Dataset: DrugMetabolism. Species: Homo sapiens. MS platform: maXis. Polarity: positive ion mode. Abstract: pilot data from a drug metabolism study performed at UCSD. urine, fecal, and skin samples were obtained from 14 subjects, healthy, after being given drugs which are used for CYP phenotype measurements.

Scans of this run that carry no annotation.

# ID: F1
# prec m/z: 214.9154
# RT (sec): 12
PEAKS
(84.942 | 16)
(84.958 | 42)
(125.978 | 8)
(126.985 | 8)
(140.912 | 14)
(143.994 | 19)
(146.008 | 9)
(158.926 | 100)
(163.003 | 10)
(170.927 | 18)
(174.994 | 8)
(176.782 | 9)
(176.936 | 13)
(186.918 | 27)
(187.924 | 8)
(198.120 | 9)
(198.940 | 8)
(214.916 | 33)
END

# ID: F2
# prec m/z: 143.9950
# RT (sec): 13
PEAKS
(84.959 | 100)
(98.988 | 12)
(102.970 | 13)
(125.987 | 8)
(143.994 | 12)
END

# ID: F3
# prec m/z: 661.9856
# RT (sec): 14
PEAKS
(96.920 | 15)
(112.895 | 36)
(207.010 | 26)
(216.921 | 36)
(219.028 | 18)
(226.950 | 15)
(258.826 | 15)
(272.790 | 15)
(280.889 | 16)
(342.865 | 14)
(410.831 | 14)
(412.957 | 15)
(418.979 | 20)
(476.939 | 15)
(488.734 | 13)
(534.896 | 16)
(555.966 | 13)
(659.985 | 100)
END

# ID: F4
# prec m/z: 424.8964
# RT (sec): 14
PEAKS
(96.920 | 23)
(106.951 | 5)
(112.896 | 6)
(175.043 | 4)
(188.943 | 4)
(191.041 | 6)
(199.992 | 11)
(203.118 | 5)
(216.919 | 5)
(218.003 | 5)
(218.919 | 7)
(232.887 | 7)
(252.889 | 6)
(302.937 | 5)
(337.037 | 6)
(354.768 | 6)
(381.024 | 100)
(382.019 | 5)
END

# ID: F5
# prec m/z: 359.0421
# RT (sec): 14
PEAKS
(90.975 | 2)
(96.920 | 3)
(114.890 | 2)
(180.905 | 2)
(190.061 | 1)
(198.975 | 1)
(199.990 | 2)
(204.024 | 3)
(243.033 | 2)
(255.031 | 4)
(257.046 | 4)
(269.046 | 17)
(287.063 | 2)
(301.035 | 4)
(315.053 | 2)
(316.049 | 1)
(341.035 | 2)
(359.043 | 100)
END

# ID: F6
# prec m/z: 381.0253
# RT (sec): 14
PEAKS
(80.946 | 24)
(82.945 | 7)
(158.129 | 8)
(166.934 | 6)
(196.865 | 15)
(199.989 | 15)
(200.205 | 6)
(200.867 | 6)
(203.051 | 100)
(207.013 | 7)
(209.010 | 9)
(216.887 | 6)
(254.825 | 5)
(322.983 | 6)
(323.018 | 9)
(337.035 | 9)
(362.225 | 6)
(381.020 | 68)
END

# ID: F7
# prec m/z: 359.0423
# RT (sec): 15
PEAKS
(134.017 | 1)
(189.063 | 1)
(199.988 | 7)
(200.981 | 1)
(201.058 | 1)
(204.022 | 3)
(207.054 | 1)
(255.031 | 3)
(257.045 | 3)
(269.046 | 17)
(283.018 | 1)
(287.060 | 3)
(288.065 | 1)
(300.936 | 1)
(301.038 | 5)
(302.033 | 1)
(315.049 | 1)
(359.043 | 100)
END

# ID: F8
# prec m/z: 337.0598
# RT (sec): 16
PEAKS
(132.001 | 2)
(138.050 | 2)
(146.014 | 2)
(160.034 | 1)
(162.049 | 2)
(175.042 | 2)
(178.005 | 2)
(203.076 | 6)
(204.023 | 11)
(217.052 | 3)
(221.055 | 1)
(221.087 | 3)
(233.049 | 3)
(247.063 | 5)
(261.046 | 2)
(279.054 | 12)
(293.070 | 3)
(337.060 | 100)
END

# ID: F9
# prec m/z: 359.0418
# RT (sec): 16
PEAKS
(134.016 | 1)
(160.034 | 1)
(180.900 | 1)
(189.062 | 3)
(199.989 | 8)
(203.074 | 1)
(204.021 | 8)
(226.006 | 1)
(241.014 | 1)
(255.031 | 5)
(257.040 | 2)
(269.046 | 20)
(277.049 | 1)
(287.056 | 2)
(301.033 | 9)
(315.051 | 3)
(342.020 | 1)
(359.042 | 100)
END

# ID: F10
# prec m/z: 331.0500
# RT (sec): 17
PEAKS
(155.080 | 2)
(169.061 | 2)
(179.045 | 2)
(190.036 | 3)
(200.076 | 2)
(203.050 | 9)
(225.052 | 5)
(226.067 | 2)
(243.059 | 14)
(245.042 | 3)
(257.037 | 2)
(261.070 | 6)
(269.047 | 4)
(287.048 | 4)
(288.149 | 3)
(305.065 | 6)
(329.113 | 3)
(331.052 | 100)
END

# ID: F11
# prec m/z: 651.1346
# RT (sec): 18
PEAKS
(315.079 | 100)
(316.082 | 14)
(359.043 | 74)
(360.043 | 6)
(403.006 | 5)
(651.133 | 28)
END

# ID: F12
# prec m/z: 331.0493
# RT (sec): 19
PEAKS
(90.977 | 4)
(99.092 | 4)
(104.992 | 4)
(139.015 | 4)
(172.026 | 4)
(179.041 | 4)
(180.901 | 4)
(203.050 | 11)
(208.037 | 5)
(216.015 | 8)
(225.029 | 5)
(225.054 | 10)
(243.063 | 14)
(244.066 | 7)
(269.045 | 7)
(287.056 | 12)
(305.063 | 21)
(331.051 | 100)
END

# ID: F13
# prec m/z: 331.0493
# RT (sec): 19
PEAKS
(124.007 | 4)
(128.003 | 4)
(164.928 | 4)
(181.059 | 5)
(183.044 | 4)
(199.067 | 4)
(207.050 | 5)
(223.039 | 4)
(225.051 | 20)
(243.064 | 11)
(269.041 | 11)
(275.234 | 4)
(287.053 | 22)
(288.052 | 6)
(304.047 | 4)
(305.064 | 20)
(321.024 | 4)
(331.050 | 100)
END

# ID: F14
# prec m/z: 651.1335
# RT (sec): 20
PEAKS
(269.047 | 4)
(315.079 | 100)
(316.078 | 17)
(359.043 | 51)
(360.040 | 11)
(651.135 | 30)
END

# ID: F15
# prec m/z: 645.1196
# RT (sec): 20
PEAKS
(112.895 | 4)
(203.059 | 8)
(315.078 | 13)
(353.031 | 100)
(354.027 | 12)
(355.033 | 7)
(477.109 | 4)
(645.114 | 19)
END

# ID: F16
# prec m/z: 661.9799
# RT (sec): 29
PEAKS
(203.065 | 12)
(315.074 | 9)
(317.007 | 13)
(352.963 | 11)
(362.977 | 9)
(373.988 | 9)
(381.038 | 12)
(414.801 | 9)
(438.782 | 8)
(460.964 | 25)
(518.938 | 11)
(521.022 | 10)
(594.876 | 10)
(620.928 | 12)
(622.001 | 23)
(659.987 | 100)
(660.061 | 8)
(661.974 | 9)
END

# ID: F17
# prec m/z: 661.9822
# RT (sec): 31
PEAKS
(80.947 | 6)
(149.014 | 7)
(283.851 | 7)
(301.102 | 7)
(315.072 | 4)
(317.062 | 9)
(366.825 | 8)
(369.005 | 8)
(444.939 | 5)
(483.967 | 5)
(514.054 | 6)
(536.983 | 8)
(574.445 | 7)
(622.034 | 19)
(651.224 | 5)
(659.985 | 100)
END

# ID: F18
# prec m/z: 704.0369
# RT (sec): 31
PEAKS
(134.014 | 4)
(250.171 | 5)
(251.186 | 5)
(315.076 | 7)
(405.021 | 5)
(487.012 | 5)
(487.843 | 6)
(487.960 | 9)
(514.016 | 5)
(522.955 | 9)
(603.584 | 7)
(603.783 | 7)
(643.829 | 5)
(643.869 | 4)
(644.014 | 100)
(645.016 | 26)
(646.018 | 7)
(663.929 | 6)
END

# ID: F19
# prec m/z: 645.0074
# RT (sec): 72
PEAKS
(270.972 | 55)
(334.937 | 93)
(348.787 | 93)
(366.877 | 50)
(411.794 | 57)
(429.046 | 76)
(459.884 | 62)
(502.727 | 48)
(504.829 | 100)
(543.057 | 43)
(573.392 | 64)
(582.194 | 45)
(586.499 | 88)
(642.953 | 60)
END

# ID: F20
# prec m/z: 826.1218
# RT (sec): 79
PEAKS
(144.066 | 7)
(188.070 | 13)
(205.096 | 21)
(206.092 | 10)
(268.914 | 7)
(464.967 | 5)
(545.027 | 6)
(554.865 | 5)
(579.079 | 6)
(608.129 | 7)
(622.030 | 100)
(623.020 | 14)
(623.880 | 7)
(644.006 | 5)
(678.406 | 5)
(704.407 | 6)
(708.883 | 7)
(720.905 | 6)
END

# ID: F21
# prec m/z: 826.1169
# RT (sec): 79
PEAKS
(82.944 | 5)
(188.066 | 14)
(204.932 | 7)
(205.095 | 32)
(206.094 | 5)
(249.052 | 5)
(257.000 | 7)
(351.947 | 5)
(396.982 | 6)
(408.927 | 5)
(422.882 | 7)
(548.675 | 6)
(558.005 | 5)
(622.032 | 100)
(623.031 | 23)
(624.037 | 14)
(757.154 | 5)
(761.373 | 6)
END

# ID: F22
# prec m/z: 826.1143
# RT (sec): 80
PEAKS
(80.944 | 7)
(188.070 | 42)
(189.072 | 11)
(205.094 | 23)
(206.100 | 6)
(249.066 | 8)
(309.949 | 6)
(416.323 | 7)
(417.052 | 6)
(487.131 | 10)
(558.021 | 6)
(621.973 | 6)
(622.029 | 100)
(623.030 | 19)
(644.013 | 6)
(711.749 | 8)
(719.806 | 8)
(755.895 | 6)
END

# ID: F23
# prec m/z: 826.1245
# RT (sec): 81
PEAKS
(188.069 | 16)
(189.071 | 9)
(205.091 | 10)
(248.909 | 5)
(537.769 | 5)
(576.049 | 5)
(619.926 | 4)
(621.950 | 5)
(622.029 | 100)
(623.005 | 8)
(623.044 | 9)
(644.000 | 5)
(649.093 | 5)
(691.889 | 5)
(737.717 | 5)
(746.905 | 5)
(750.594 | 6)
(764.542 | 6)
END

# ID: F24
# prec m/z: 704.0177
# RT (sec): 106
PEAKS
(83.021 | 8)
(448.860 | 6)
(477.065 | 5)
(644.011 | 100)
(645.013 | 17)
END

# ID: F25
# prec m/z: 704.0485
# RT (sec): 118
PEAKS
(83.022 | 11)
(84.080 | 4)
(327.840 | 4)
(644.011 | 100)
(645.021 | 15)
END

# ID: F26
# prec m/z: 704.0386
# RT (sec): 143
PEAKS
(144.047 | 5)
(435.034 | 6)
(582.946 | 4)
(588.679 | 5)
(644.011 | 100)
(645.013 | 11)
END

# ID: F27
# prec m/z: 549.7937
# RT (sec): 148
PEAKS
(110.069 | 21)
(138.068 | 3)
(147.038 | 3)
(159.089 | 6)
(195.088 | 3)
(216.103 | 3)
(244.166 | 3)
(271.190 | 3)
(293.010 | 3)
(296.145 | 11)
(324.144 | 6)
(401.299 | 5)
(444.176 | 4)
(453.202 | 4)
(479.998 | 3)
(481.786 | 4)
(482.271 | 4)
(549.788 | 100)
END

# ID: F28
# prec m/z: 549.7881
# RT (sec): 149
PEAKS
(110.069 | 21)
(159.089 | 4)
(169.072 | 5)
(175.114 | 3)
(176.120 | 3)
(227.153 | 3)
(279.120 | 4)
(296.144 | 13)
(297.149 | 3)
(310.984 | 3)
(324.141 | 10)
(325.147 | 6)
(331.213 | 3)
(381.186 | 3)
(450.968 | 4)
(472.740 | 6)
(533.932 | 4)
(549.786 | 100)
END

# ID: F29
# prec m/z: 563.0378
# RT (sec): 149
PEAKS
(292.939 | 6)
(292.980 | 12)
(293.014 | 100)
(294.009 | 12)
(295.013 | 10)
(296.007 | 8)
(308.107 | 5)
(312.031 | 6)
(314.992 | 7)
(315.038 | 6)
(358.863 | 6)
(444.282 | 4)
(496.932 | 4)
(544.155 | 4)
(561.283 | 5)
END

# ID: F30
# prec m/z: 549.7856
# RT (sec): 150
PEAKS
(110.069 | 35)
(134.067 | 7)
(159.093 | 7)
(165.071 | 6)
(271.183 | 7)
(273.177 | 6)
(296.160 | 22)
(324.144 | 11)
(337.113 | 7)
(410.960 | 7)
(412.885 | 7)
(442.858 | 8)
(481.762 | 6)
(488.933 | 7)
(523.262 | 11)
(528.755 | 9)
(540.780 | 10)
(549.788 | 100)
END

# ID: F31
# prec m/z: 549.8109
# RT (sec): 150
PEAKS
(110.068 | 62)
(134.923 | 62)
(158.950 | 81)
(169.071 | 54)
(232.984 | 62)
(272.183 | 42)
(274.912 | 44)
(324.146 | 100)
(358.142 | 73)
(372.891 | 44)
(375.156 | 56)
(380.159 | 46)
(420.074 | 44)
(432.773 | 46)
(449.108 | 62)
(454.896 | 46)
(460.262 | 50)
(466.979 | 46)
END

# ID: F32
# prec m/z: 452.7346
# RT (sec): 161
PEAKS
(182.153 | 43)
(208.220 | 22)
(209.139 | 28)
(209.162 | 42)
(210.149 | 31)
(212.141 | 20)
(214.047 | 21)
(243.066 | 22)
(263.141 | 57)
(264.150 | 26)
(274.157 | 23)
(321.668 | 21)
(336.225 | 40)
(370.939 | 26)
(389.419 | 24)
(418.311 | 31)
(435.335 | 100)
(436.335 | 31)
END

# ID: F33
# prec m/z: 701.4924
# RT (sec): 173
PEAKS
(135.000 | 5)
(186.940 | 4)
(354.870 | 4)
(405.142 | 4)
(459.795 | 4)
(535.711 | 5)
(560.932 | 5)
(643.961 | 6)
(644.013 | 100)
(645.025 | 10)
(672.817 | 5)
(699.370 | 4)
(701.491 | 25)
END

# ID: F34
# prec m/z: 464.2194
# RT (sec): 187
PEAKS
(125.022 | 4)
(172.022 | 5)
(178.083 | 6)
(186.137 | 6)
(255.086 | 5)
(288.161 | 17)
(297.126 | 25)
(298.126 | 5)
(332.175 | 11)
(352.053 | 7)
(362.964 | 7)
(412.297 | 6)
(426.996 | 5)
(427.496 | 5)
(431.429 | 6)
(447.212 | 4)
(453.189 | 5)
(464.217 | 100)
END

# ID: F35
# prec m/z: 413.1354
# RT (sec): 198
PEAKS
(142.936 | 100)
(160.945 | 10)
(201.165 | 10)
(253.184 | 9)
(272.211 | 5)
(274.122 | 9)
(290.094 | 7)
(352.925 | 7)
(353.142 | 11)
(413.133 | 9)
END

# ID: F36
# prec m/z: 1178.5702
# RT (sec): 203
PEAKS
(144.066 | 21)
(168.066 | 25)
(186.072 | 27)
(189.083 | 20)
(204.087 | 55)
(217.080 | 27)
(274.091 | 100)
(292.101 | 46)
(417.158 | 19)
(657.224 | 21)
(1085.878 | 21)
(1112.073 | 18)
(1142.172 | 15)
(1142.655 | 15)
(1157.055 | 18)
(1169.371 | 20)
(1176.362 | 18)
(1178.559 | 61)
END

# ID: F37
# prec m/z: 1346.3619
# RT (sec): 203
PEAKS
(185.134 | 15)
(204.088 | 27)
(274.092 | 100)
(275.092 | 15)
(292.099 | 46)
(1278.814 | 22)
(1280.336 | 20)
(1281.748 | 20)
(1284.402 | 19)
(1305.196 | 23)
(1322.795 | 18)
(1330.583 | 18)
(1337.903 | 16)
(1339.436 | 30)
(1340.173 | 18)
(1340.257 | 18)
(1342.155 | 23)
(1346.365 | 36)
END

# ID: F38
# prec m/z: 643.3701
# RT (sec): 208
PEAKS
(158.962 | 29)
(210.179 | 25)
(296.863 | 32)
(351.042 | 32)
(413.303 | 37)
(431.307 | 100)
(432.945 | 24)
(450.346 | 28)
(470.849 | 31)
(474.883 | 43)
(500.227 | 28)
(524.660 | 24)
(526.244 | 30)
(543.115 | 39)
(546.157 | 33)
(585.188 | 26)
(627.237 | 37)
(641.323 | 26)
END

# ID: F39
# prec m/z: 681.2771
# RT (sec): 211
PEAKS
(216.135 | 15)
(225.100 | 12)
(299.137 | 100)
(300.141 | 28)
(302.163 | 11)
(322.147 | 12)
(411.152 | 16)
(429.162 | 45)
(430.174 | 27)
(441.926 | 12)
(470.754 | 12)
(488.174 | 11)
(517.871 | 11)
(561.007 | 11)
(589.804 | 13)
(604.300 | 15)
(631.245 | 12)
(650.265 | 12)
END

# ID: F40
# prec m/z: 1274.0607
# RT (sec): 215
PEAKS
(358.175 | 26)
(462.214 | 37)
(469.203 | 34)
(615.345 | 23)
(644.018 | 44)
(962.471 | 24)
(980.726 | 24)
(1020.045 | 24)
(1164.535 | 35)
(1177.506 | 28)
(1197.248 | 27)
(1218.846 | 35)
(1219.203 | 26)
(1234.679 | 24)
(1253.225 | 36)
(1269.512 | 26)
(1271.573 | 35)
(1274.055 | 100)
END

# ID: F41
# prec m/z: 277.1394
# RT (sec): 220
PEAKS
(148.976 | 7)
(173.050 | 6)
(183.014 | 9)
(230.072 | 6)
(244.915 | 10)
(257.112 | 7)
(275.277 | 13)
(277.139 | 100)
END

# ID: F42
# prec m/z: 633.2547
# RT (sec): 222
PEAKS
(167.080 | 8)
(229.095 | 9)
(241.136 | 6)
(283.109 | 5)
(286.135 | 7)
(289.097 | 5)
(299.138 | 32)
(300.140 | 8)
(301.108 | 5)
(327.129 | 12)
(357.697 | 5)
(371.152 | 6)
(427.150 | 9)
(429.169 | 13)
(443.006 | 6)
(515.221 | 6)
(591.263 | 6)
(633.256 | 100)
END

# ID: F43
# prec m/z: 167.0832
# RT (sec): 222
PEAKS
(84.954 | 8)
(143.997 | 8)
(151.049 | 5)
(152.061 | 7)
(165.065 | 11)
(167.084 | 100)
END

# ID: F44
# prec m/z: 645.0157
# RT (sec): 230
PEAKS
(123.028 | 37)
(258.884 | 25)
(258.942 | 37)
(292.809 | 30)
(326.106 | 33)
(345.910 | 55)
(359.032 | 39)
(445.004 | 40)
(456.146 | 34)
(528.265 | 43)
(530.217 | 24)
(537.363 | 26)
(538.825 | 23)
(544.911 | 23)
(557.081 | 36)
(558.014 | 24)
(584.985 | 55)
(645.012 | 100)
END

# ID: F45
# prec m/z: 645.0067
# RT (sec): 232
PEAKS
(151.045 | 27)
(272.972 | 31)
(379.061 | 20)
(449.351 | 30)
(462.795 | 21)
(468.276 | 27)
(474.903 | 25)
(480.906 | 33)
(489.979 | 31)
(505.256 | 27)
(552.837 | 37)
(554.783 | 21)
(578.925 | 28)
(580.679 | 21)
(589.902 | 34)
(601.895 | 21)
(603.037 | 28)
(645.008 | 100)
END

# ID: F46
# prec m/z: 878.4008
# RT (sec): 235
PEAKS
(308.124 | 100)
(309.125 | 35)
(326.131 | 5)
(593.260 | 30)
(594.269 | 13)
END

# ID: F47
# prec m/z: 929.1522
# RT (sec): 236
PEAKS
(144.130 | 14)
(209.109 | 14)
(308.124 | 100)
(309.125 | 47)
(320.142 | 12)
(389.185 | 17)
(509.140 | 13)
(513.808 | 13)
(591.864 | 12)
(606.813 | 17)
(643.921 | 16)
(644.002 | 75)
(645.016 | 27)
(658.803 | 13)
(790.515 | 16)
(829.403 | 15)
(842.616 | 19)
(921.465 | 15)
END

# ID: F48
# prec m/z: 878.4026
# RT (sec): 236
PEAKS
(83.019 | 11)
(120.072 | 12)
(140.904 | 14)
(161.019 | 12)
(216.919 | 11)
(308.125 | 100)
(309.125 | 22)
(377.089 | 12)
(381.204 | 11)
(404.943 | 11)
(422.853 | 13)
(428.847 | 12)
(589.308 | 12)
(593.272 | 18)
(685.133 | 14)
(748.866 | 11)
(839.428 | 20)
(840.984 | 11)
END

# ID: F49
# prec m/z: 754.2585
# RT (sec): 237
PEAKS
(205.111 | 5)
(268.967 | 6)
(269.110 | 5)
(286.130 | 18)
(299.137 | 100)
(300.141 | 16)
(308.130 | 5)
(450.117 | 21)
(451.114 | 10)
(468.102 | 5)
(468.127 | 5)
(584.263 | 94)
(585.271 | 65)
(586.266 | 8)
(635.302 | 6)
(652.972 | 6)
(736.254 | 11)
(737.258 | 11)
END

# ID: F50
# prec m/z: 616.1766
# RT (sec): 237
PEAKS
(116.918 | 7)
(131.957 | 9)
(221.131 | 9)
(225.901 | 10)
(227.926 | 17)
(270.980 | 9)
(327.141 | 10)
(365.969 | 9)
(483.026 | 11)
(495.971 | 9)
(499.145 | 8)
(539.916 | 8)
(540.008 | 8)
(544.872 | 8)
(554.962 | 8)
(557.158 | 35)
(558.162 | 11)
(616.173 | 100)
END

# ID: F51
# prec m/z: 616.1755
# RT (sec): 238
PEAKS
(99.078 | 5)
(135.006 | 4)
(172.030 | 4)
(224.973 | 4)
(227.922 | 5)
(239.011 | 4)
(288.932 | 6)
(313.164 | 7)
(393.971 | 5)
(455.983 | 6)
(497.139 | 7)
(498.153 | 12)
(557.158 | 9)
(558.002 | 4)
(558.160 | 8)
(588.981 | 5)
(589.785 | 4)
(616.181 | 100)
END

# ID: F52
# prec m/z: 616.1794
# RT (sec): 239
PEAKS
(216.984 | 7)
(225.988 | 6)
(269.936 | 5)
(274.102 | 8)
(279.130 | 9)
(289.939 | 9)
(310.278 | 5)
(374.967 | 6)
(469.695 | 7)
(476.024 | 6)
(499.152 | 5)
(504.908 | 7)
(539.985 | 6)
(557.165 | 14)
(558.177 | 6)
(559.159 | 6)
(571.013 | 5)
(616.180 | 100)
END

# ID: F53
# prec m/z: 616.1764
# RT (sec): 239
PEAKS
(161.094 | 9)
(182.974 | 7)
(227.924 | 8)
(254.131 | 8)
(254.915 | 14)
(271.932 | 8)
(285.954 | 12)
(352.937 | 8)
(357.198 | 8)
(441.853 | 8)
(475.991 | 14)
(490.048 | 8)
(557.168 | 24)
(558.164 | 22)
(595.145 | 10)
(614.157 | 9)
(614.316 | 11)
(616.185 | 100)
END

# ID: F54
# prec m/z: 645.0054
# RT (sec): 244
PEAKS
(290.882 | 86)
(317.057 | 86)
(340.118 | 100)
(377.030 | 84)
(383.256 | 65)
(438.878 | 53)
(441.988 | 51)
(449.205 | 63)
(537.156 | 65)
(565.013 | 58)
(582.091 | 53)
(593.053 | 67)
(597.973 | 53)
(601.023 | 51)
(602.991 | 95)
(615.025 | 58)
(620.796 | 84)
(645.014 | 63)
END

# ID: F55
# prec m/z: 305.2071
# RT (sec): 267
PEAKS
(77.003 | 7)
(134.960 | 7)
(191.024 | 9)
(214.066 | 12)
(221.268 | 11)
(262.003 | 5)
(262.128 | 11)
(270.196 | 11)
(271.202 | 8)
(289.030 | 5)
(299.107 | 8)
(305.208 | 100)
END

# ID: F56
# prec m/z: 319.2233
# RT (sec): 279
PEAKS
(170.980 | 8)
(202.042 | 9)
(254.948 | 7)
(278.173 | 12)
(297.679 | 7)
(310.197 | 15)
(319.221 | 100)
END

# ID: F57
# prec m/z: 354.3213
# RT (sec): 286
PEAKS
(75.026 | 10)
(77.006 | 15)
(99.112 | 11)
(143.095 | 10)
(147.080 | 20)
(203.021 | 10)
(212.188 | 10)
(228.221 | 9)
(235.165 | 11)
(244.224 | 10)
(285.267 | 12)
(297.186 | 10)
(303.267 | 12)
(313.300 | 10)
(328.147 | 11)
(331.301 | 100)
(332.309 | 12)
(354.317 | 16)
END

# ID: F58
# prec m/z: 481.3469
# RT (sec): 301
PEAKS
(100.085 | 8)
(153.087 | 8)
(235.243 | 8)
(263.234 | 8)
(265.171 | 8)
(295.177 | 8)
(304.232 | 8)
(319.223 | 7)
(339.258 | 10)
(403.370 | 7)
(429.342 | 10)
(437.250 | 7)
(449.151 | 11)
(463.279 | 9)
(467.390 | 8)
(479.326 | 13)
(479.365 | 14)
(481.349 | 100)
END

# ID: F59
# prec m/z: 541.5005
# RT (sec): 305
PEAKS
(209.153 | 6)
(239.074 | 7)
(260.137 | 7)
(271.993 | 7)
(272.100 | 6)
(273.178 | 10)
(280.005 | 8)
(311.289 | 8)
(335.174 | 8)
(345.982 | 6)
(405.061 | 7)
(427.208 | 7)
(443.214 | 9)
(452.032 | 7)
(508.272 | 7)
(523.474 | 6)
(525.525 | 9)
(541.500 | 100)
END

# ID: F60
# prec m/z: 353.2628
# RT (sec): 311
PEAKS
(75.028 | 5)
(76.025 | 5)
(101.041 | 7)
(117.071 | 10)
(141.107 | 9)
(147.079 | 5)
(214.999 | 5)
(240.157 | 6)
(242.196 | 6)
(295.278 | 7)
(308.900 | 6)
(310.308 | 6)
(313.290 | 22)
(330.245 | 5)
(331.301 | 44)
(332.311 | 8)
(333.303 | 5)
(353.266 | 100)
END

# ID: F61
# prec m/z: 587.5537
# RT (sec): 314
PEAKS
(83.086 | 8)
(158.983 | 4)
(193.161 | 5)
(226.072 | 5)
(252.157 | 6)
(281.904 | 7)
(299.112 | 5)
(346.246 | 6)
(410.148 | 7)
(421.331 | 6)
(473.101 | 6)
(484.271 | 5)
(510.995 | 6)
(520.034 | 6)
(584.261 | 5)
(585.450 | 6)
(585.612 | 6)
(587.549 | 100)
END

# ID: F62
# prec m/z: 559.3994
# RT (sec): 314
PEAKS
(110.974 | 8)
(184.887 | 9)
(245.194 | 8)
(272.155 | 11)
(283.172 | 8)
(294.212 | 8)
(339.249 | 21)
(345.236 | 9)
(352.210 | 10)
(415.366 | 14)
(442.298 | 9)
(453.245 | 9)
(467.363 | 15)
(501.287 | 12)
(556.279 | 8)
(557.387 | 23)
(557.500 | 12)
(559.394 | 100)
END

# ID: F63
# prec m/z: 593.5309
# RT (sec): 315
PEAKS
(80.914 | 9)
(137.094 | 7)
(181.043 | 6)
(239.046 | 6)
(245.230 | 5)
(266.904 | 5)
(317.172 | 8)
(331.308 | 7)
(407.200 | 6)
(408.713 | 6)
(510.196 | 6)
(561.273 | 6)
(575.444 | 6)
(575.523 | 23)
(576.525 | 15)
(591.418 | 7)
(591.465 | 12)
(593.533 | 100)
END

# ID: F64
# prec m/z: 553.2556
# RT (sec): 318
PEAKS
(128.952 | 11)
(208.171 | 9)
(211.072 | 13)
(239.130 | 11)
(257.063 | 11)
(280.257 | 13)
(337.174 | 13)
(376.306 | 11)
(411.243 | 13)
(423.310 | 11)
(467.003 | 10)
(488.297 | 10)
(515.317 | 14)
(535.316 | 13)
(535.346 | 9)
(550.628 | 68)
(551.635 | 50)
(553.253 | 100)
END

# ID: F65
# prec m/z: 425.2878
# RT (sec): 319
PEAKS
(83.083 | 8)
(190.967 | 11)
(208.211 | 7)
(212.095 | 7)
(262.219 | 11)
(280.227 | 12)
(341.311 | 5)
(350.159 | 6)
(359.361 | 8)
(367.949 | 12)
(369.306 | 10)
(371.263 | 8)
(384.174 | 7)
(387.328 | 11)
(389.339 | 8)
(411.363 | 7)
(418.273 | 13)
(425.286 | 100)
END

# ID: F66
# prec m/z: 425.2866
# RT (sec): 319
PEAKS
(82.940 | 10)
(194.971 | 12)
(203.174 | 6)
(209.097 | 10)
(211.143 | 8)
(237.262 | 9)
(258.821 | 8)
(263.224 | 10)
(284.249 | 7)
(296.843 | 8)
(303.156 | 10)
(339.134 | 7)
(361.355 | 7)
(377.343 | 12)
(387.331 | 17)
(405.339 | 19)
(423.265 | 9)
(425.284 | 100)
END

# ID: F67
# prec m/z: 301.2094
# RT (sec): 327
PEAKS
(88.076 | 5)
(118.093 | 3)
(200.121 | 3)
(240.238 | 5)
(241.247 | 2)
(257.252 | 3)
(258.251 | 16)
(259.258 | 7)
(262.090 | 3)
(276.246 | 2)
(277.264 | 2)
(283.202 | 4)
(299.179 | 2)
(299.308 | 3)
(299.349 | 5)
(301.211 | 100)
END

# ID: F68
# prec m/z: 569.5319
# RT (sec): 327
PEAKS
(231.208 | 2)
(239.238 | 2)
(282.276 | 3)
(282.299 | 3)
(283.271 | 2)
(284.297 | 4)
(310.326 | 2)
(318.250 | 3)
(513.377 | 2)
(532.465 | 3)
(535.349 | 2)
(551.524 | 2)
(552.522 | 2)
(566.325 | 2)
(566.566 | 6)
(567.419 | 3)
(567.572 | 5)
(569.533 | 100)
END

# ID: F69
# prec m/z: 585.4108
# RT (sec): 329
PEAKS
(130.160 | 8)
(137.093 | 8)
(173.005 | 8)
(224.118 | 7)
(282.277 | 7)
(287.145 | 6)
(311.210 | 9)
(348.910 | 7)
(351.150 | 9)
(361.230 | 100)
(362.239 | 16)
(362.822 | 7)
(528.999 | 7)
(541.093 | 6)
(547.341 | 9)
(549.365 | 7)
(558.017 | 7)
(585.410 | 90)
END

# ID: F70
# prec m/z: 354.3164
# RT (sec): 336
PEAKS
(75.026 | 13)
(89.040 | 19)
(101.040 | 13)
(111.116 | 19)
(112.058 | 10)
(113.076 | 10)
(117.070 | 15)
(131.053 | 15)
(131.087 | 14)
(141.106 | 12)
(147.086 | 16)
(219.869 | 12)
(295.272 | 10)
(296.280 | 10)
(313.287 | 28)
(331.300 | 100)
(332.313 | 25)
(354.317 | 49)
END

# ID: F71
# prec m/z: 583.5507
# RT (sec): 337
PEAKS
(137.064 | 76)
(243.044 | 62)
(330.879 | 73)
(368.947 | 71)
(374.228 | 76)
(381.286 | 67)
(398.275 | 80)
(398.893 | 84)
(493.125 | 91)
(518.835 | 73)
(537.406 | 64)
(543.177 | 82)
(544.398 | 64)
(550.245 | 64)
(559.314 | 76)
(567.404 | 78)
(581.244 | 84)
(581.290 | 100)
END

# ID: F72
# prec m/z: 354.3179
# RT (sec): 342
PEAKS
(76.026 | 15)
(80.943 | 8)
(82.932 | 9)
(89.041 | 7)
(97.045 | 7)
(100.059 | 7)
(101.038 | 12)
(117.072 | 16)
(121.069 | 15)
(130.075 | 8)
(163.072 | 9)
(163.100 | 9)
(273.959 | 7)
(313.293 | 37)
(331.300 | 100)
(349.308 | 13)
(352.296 | 10)
(354.318 | 50)
END

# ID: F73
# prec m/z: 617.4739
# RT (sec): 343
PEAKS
(107.965 | 9)
(123.084 | 8)
(181.091 | 10)
(229.919 | 12)
(287.944 | 24)
(289.941 | 9)
(311.945 | 12)
(335.222 | 16)
(337.229 | 25)
(373.969 | 9)
(393.970 | 10)
(455.998 | 9)
(477.992 | 13)
(540.002 | 25)
(558.024 | 11)
(615.354 | 10)
(615.462 | 90)
(617.480 | 100)
END

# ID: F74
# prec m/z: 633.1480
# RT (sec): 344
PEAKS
(223.053 | 5)
(247.204 | 2)
(251.128 | 3)
(281.045 | 3)
(285.903 | 2)
(300.064 | 3)
(301.063 | 2)
(306.292 | 2)
(357.064 | 7)
(358.070 | 3)
(371.102 | 6)
(372.100 | 6)
(373.098 | 3)
(405.194 | 2)
(432.103 | 3)
(592.325 | 2)
(594.967 | 3)
(633.150 | 100)
END
